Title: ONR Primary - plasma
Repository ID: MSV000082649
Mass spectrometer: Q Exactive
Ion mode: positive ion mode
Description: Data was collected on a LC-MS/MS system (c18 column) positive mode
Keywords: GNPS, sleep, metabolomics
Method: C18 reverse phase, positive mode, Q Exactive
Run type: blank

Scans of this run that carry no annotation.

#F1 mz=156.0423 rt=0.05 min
• 156.0422:100
• 113.9637:43
• 72.9374:38
• 131.9744:25
• 115.9639:9
• 74.0967:9
• 114.9664:7
• 130.0630:6
• 90.9476:5
• 73.9381:5
• 108.9864:4

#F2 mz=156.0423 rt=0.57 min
• 156.0421:100
• 72.9373:46
• 113.9634:45
• 131.9742:24
• 74.0966:11
• 130.0631:9
• 90.9479:8
• 115.9639:7
• 141.1723:5
• 114.9653:5
• 84.1179:4

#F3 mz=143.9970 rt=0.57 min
• 84.9599:100
• 122.0194:45
• 102.9702:21
• 120.0234:14
• 121.9661:10
• 120.9808:8
• 97.0076:3

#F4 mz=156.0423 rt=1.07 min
• 156.0422:100
• 113.9641:33
• 72.9375:24
• 74.0967:16
• 131.9743:16
• 90.9477:7
• 130.0632:6
• 114.9664:6
• 79.8750:4

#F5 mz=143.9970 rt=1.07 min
• 84.9599:100
• 122.0196:33
• 102.9703:19
• 120.0238:11
• 120.9810:9
• 97.0079:5
• 121.9663:3
• 134.0117:2

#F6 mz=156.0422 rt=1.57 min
• 156.0422:100
• 113.9636:43
• 72.9375:33
• 74.0966:18
• 90.9477:9
• 114.9653:7
• 131.9744:6
• 115.9639:5
• 133.9732:5
• 73.9381:4
• 97.9160:4
• 132.9780:4
• 78.0823:4
• 127.8273:4

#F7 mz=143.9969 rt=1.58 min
• 84.9598:100
• 122.0193:38
• 102.9704:19
• 120.0235:15
• 120.9810:7
• 97.0076:3

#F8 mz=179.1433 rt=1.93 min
• 179.1431:100
• 134.0129:7
• 156.9702:6
• 155.9756:5
• 97.9915:4
• 116.0020:4
• 56.9653:4
• 166.0932:4
• 88.8711:3
• 168.8055:3

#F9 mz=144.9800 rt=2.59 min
• 121.9662:100
• 62.9295:20
• 103.9556:15
• 144.9822:4

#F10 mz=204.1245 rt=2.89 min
• 204.1255:100
• 113.9637:14
• 177.1140:13
• 164.1054:13
• 124.0864:9
• 131.9747:9
• 125.0955:8
• 139.1107:7
• 72.9375:5
• 73.0246:5

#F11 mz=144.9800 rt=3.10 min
• 121.9662:100
• 62.9294:18
• 103.9555:12
• 144.9825:3

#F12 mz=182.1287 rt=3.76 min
• 118.9674:100
• 141.9834:38
• 182.1288:29
• 116.9717:16
• 150.9571:15
• 117.9755:8
• 100.9570:7
• 148.9617:3
• 140.9919:3
• 139.9882:3
• 173.9730:2

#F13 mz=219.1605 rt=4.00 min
• 219.1606:100
• 203.1308:5
• 136.0866:5
• 85.0840:4

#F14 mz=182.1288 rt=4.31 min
• 118.9674:100
• 141.9834:36
• 182.1291:33
• 116.9720:19
• 150.9572:15
• 100.9569:8
• 139.9880:4
• 59.9308:4
• 117.9755:4
• 140.9922:3
• 173.9734:3
• 126.1023:2

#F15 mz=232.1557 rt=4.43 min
• 232.1570:100
• 205.1451:8
• 178.1220:7
• 144.0370:6
• 56.0501:5

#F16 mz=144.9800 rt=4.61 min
• 121.9662:100
• 62.9294:18
• 103.9557:15
• 144.9823:2

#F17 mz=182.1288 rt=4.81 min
• 118.9674:100
• 141.9834:38
• 182.1289:31
• 116.9717:18
• 150.9572:14
• 59.9308:7
• 100.9567:6
• 117.9752:4
• 56.0499:3
• 140.9915:3
• 173.9732:3
• 139.9880:2
• 126.1021:2
• 112.0871:2
• 124.0865:2

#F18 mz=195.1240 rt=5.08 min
• 195.1241:100
• 137.0711:8
• 150.1025:7

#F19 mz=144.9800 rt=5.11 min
• 121.9662:100
• 62.9295:21
• 103.9555:13
• 144.9825:4

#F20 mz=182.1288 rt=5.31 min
• 118.9674:100
• 182.1288:35
• 141.9832:32
• 116.9719:19
• 150.9575:14
• 117.9753:5
• 59.9306:4
• 100.9568:4
• 139.9876:3
• 123.0921:3
• 150.1028:3
• 112.0869:2
• 105.0878:2
• 84.0814:2

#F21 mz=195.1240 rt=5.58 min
• 195.1239:100
• 56.0500:12
• 178.1345:9
• 97.0763:9
• 140.0815:7
• 98.0398:7
• 61.9210:6

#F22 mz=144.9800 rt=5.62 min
• 121.9662:100
• 62.9295:21
• 103.9556:13
• 144.9819:4

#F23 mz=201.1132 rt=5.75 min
• 111.9683:100
• 162.1035:36
• 149.0941:29
• 121.0764:28
• 163.1094:25
• 120.9550:24
• 79.0838:20
• 56.8955:19

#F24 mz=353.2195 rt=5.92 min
• 230.1401:100
• 124.0869:35
• 80.9481:10
• 148.0872:8
• 56.8938:5
• 56.0418:5

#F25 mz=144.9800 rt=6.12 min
• 121.9662:100
• 62.9295:20
• 103.9556:15
• 144.9822:3

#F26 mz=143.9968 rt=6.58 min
• 84.9598:100
• 122.0192:70
• 121.9662:58
• 102.9703:21
• 62.9294:14
• 103.9557:10
• 120.9808:10
• 97.0078:8
• 120.0238:7
• 120.9649:5
• 134.0122:5
• 116.0019:5
• 56.9653:2

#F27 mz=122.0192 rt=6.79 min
• 122.0193:100
• 97.0077:26
• 72.9374:22
• 90.9478:10
• 62.9296:7
• 116.9664:6
• 99.0033:5
• 78.9972:4
• 104.0089:2
• 80.9453:2
• 113.9638:2
• 95.0604:1
• 55.9349:1
• 99.9483:1
• 80.9309:1
• 71.9295:1
• 58.9594:1

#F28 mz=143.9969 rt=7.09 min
• 84.9598:100
• 122.0194:42
• 102.9702:19
• 120.0239:11
• 120.9811:10
• 97.0076:3
• 121.9664:3

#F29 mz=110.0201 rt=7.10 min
• 87.0042:100
• 69.9343:9
• 90.9479:9
• 72.9375:8
• 105.0036:8
• 82.0655:5
• 70.0901:5
• 54.0673:4
• 51.0208:4

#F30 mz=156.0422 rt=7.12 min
• 156.0423:100
• 113.9636:72
• 72.9374:71
• 131.9743:35
• 90.9477:26
• 74.0967:21
• 115.9638:17
• 114.9666:11
• 132.9762:9
• 130.0629:7
• 73.9378:7
• 142.9672:6
• 126.9030:4
• 133.9738:4
• 89.0902:4

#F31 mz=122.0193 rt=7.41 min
• 122.0192:100
• 97.0076:22
• 72.9375:11
• 116.9659:6
• 78.9972:6
• 62.9294:6
• 99.0030:5
• 104.0087:2
• 90.9475:1
• 57.9566:1

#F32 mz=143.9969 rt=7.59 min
• 84.9598:100
• 122.0192:40
• 102.9702:19
• 121.9663:11
• 120.0236:10
• 120.9810:4
• 97.0077:3
• 102.9481:3
• 134.0124:2

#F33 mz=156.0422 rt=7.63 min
• 156.0421:100
• 113.9639:50
• 72.9374:45
• 131.9741:25
• 90.9477:21
• 74.0966:12
• 114.9655:10
• 115.9641:9
• 132.9590:7
• 132.9757:7
• 130.0625:6
• 116.0425:5
• 73.9378:5
• 112.0520:5
• 58.9558:4

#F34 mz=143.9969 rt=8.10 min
• 84.9598:100
• 122.0193:36
• 102.9704:24
• 120.0238:15
• 120.9810:9
• 121.9663:7
• 97.0077:6
• 56.9653:2

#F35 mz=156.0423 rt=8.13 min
• 156.0425:100
• 113.9640:49
• 72.9375:32
• 74.0966:23
• 131.9744:22
• 90.9477:10
• 130.0628:10
• 114.9648:10
• 115.9640:8
• 133.9742:6
• 66.0222:5
• 73.9378:5
• 153.8315:5
• 51.0316:4
• 58.9707:4

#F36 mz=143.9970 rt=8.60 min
• 84.9598:100
• 122.0194:39
• 102.9700:18
• 120.0238:10
• 120.9809:10
• 97.0078:8
• 121.9662:4
• 116.0020:2

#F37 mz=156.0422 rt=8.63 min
• 156.0423:100
• 113.9637:41
• 72.9375:32
• 74.0968:22
• 131.9741:17
• 130.0630:7
• 90.9480:7
• 114.9665:4

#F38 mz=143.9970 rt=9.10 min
• 84.9599:100
• 122.0194:34
• 102.9702:18
• 120.0237:9
• 121.9662:8
• 120.9812:8
• 97.0080:3

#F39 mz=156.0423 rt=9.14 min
• 156.0422:100
• 72.9375:43
• 113.9638:35
• 131.9743:21
• 90.9478:18
• 74.0968:11
• 115.9644:11
• 134.0122:7
• 114.9659:5
• 130.0633:5
• 63.9138:4

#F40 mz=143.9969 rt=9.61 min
• 84.9599:100
• 122.0194:41
• 102.9703:22
• 120.0240:20
• 97.0079:10
• 121.9663:4
• 120.9806:3

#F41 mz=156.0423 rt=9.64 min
• 156.0423:100
• 113.9639:34
• 72.9375:27
• 74.0967:18
• 131.9737:16
• 90.9479:7
• 114.9655:6
• 130.0630:6
• 74.9375:4
• 54.9719:4

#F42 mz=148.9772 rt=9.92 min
• 148.9774:100
• 121.0284:98
• 105.0331:69
• 130.9666:63
• 107.9505:52
• 122.0194:46
• 125.9606:45
• 69.0454:43
• 60.9558:37
• 56.9610:35
• 56.0259:29

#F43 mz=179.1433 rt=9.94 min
• 179.1431:100
• 56.9653:14
• 134.0126:12
• 116.0019:12
• 97.9916:11
• 155.9745:4
• 156.9692:4
• 136.0226:3
• 50.9221:2

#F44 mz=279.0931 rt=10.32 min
• 279.0931:100
• 219.0577:19
• 95.0859:5
• 57.0701:3

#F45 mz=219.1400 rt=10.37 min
• 219.1384:100
• 154.9746:35
• 163.0755:11
• 126.9391:6
• 95.0188:6
• 111.9686:6
• 95.0520:6

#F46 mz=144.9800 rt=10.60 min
• 121.9661:100
• 62.9295:19
• 103.9555:15
• 144.9821:4

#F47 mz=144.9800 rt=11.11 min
• 121.9662:100
• 62.9295:18
• 103.9556:13
• 144.9822:3

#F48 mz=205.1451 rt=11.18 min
• 205.1450:100
• 113.9641:12
• 115.0643:6
• 162.8541:6
• 162.1033:6
• 88.0647:6
• 131.9749:6
• 145.0011:5

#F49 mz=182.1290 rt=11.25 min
• 118.9675:100
• 141.9836:31
• 182.1292:24
• 116.9722:14
• 150.9577:11
• 100.9570:9
• 117.9753:3
• 112.0870:2
• 173.9734:2

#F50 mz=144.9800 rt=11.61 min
• 121.9662:100
• 62.9295:16
• 103.9555:13
• 120.9648:5
• 144.9821:2

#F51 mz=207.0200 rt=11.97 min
• 115.9641:100
• 133.9743:25
• 184.0019:16
• 165.9914:7
• 56.0500:6
• 179.1296:6
• 175.0974:5
• 148.0868:4
• 180.1124:4
• 165.1142:4
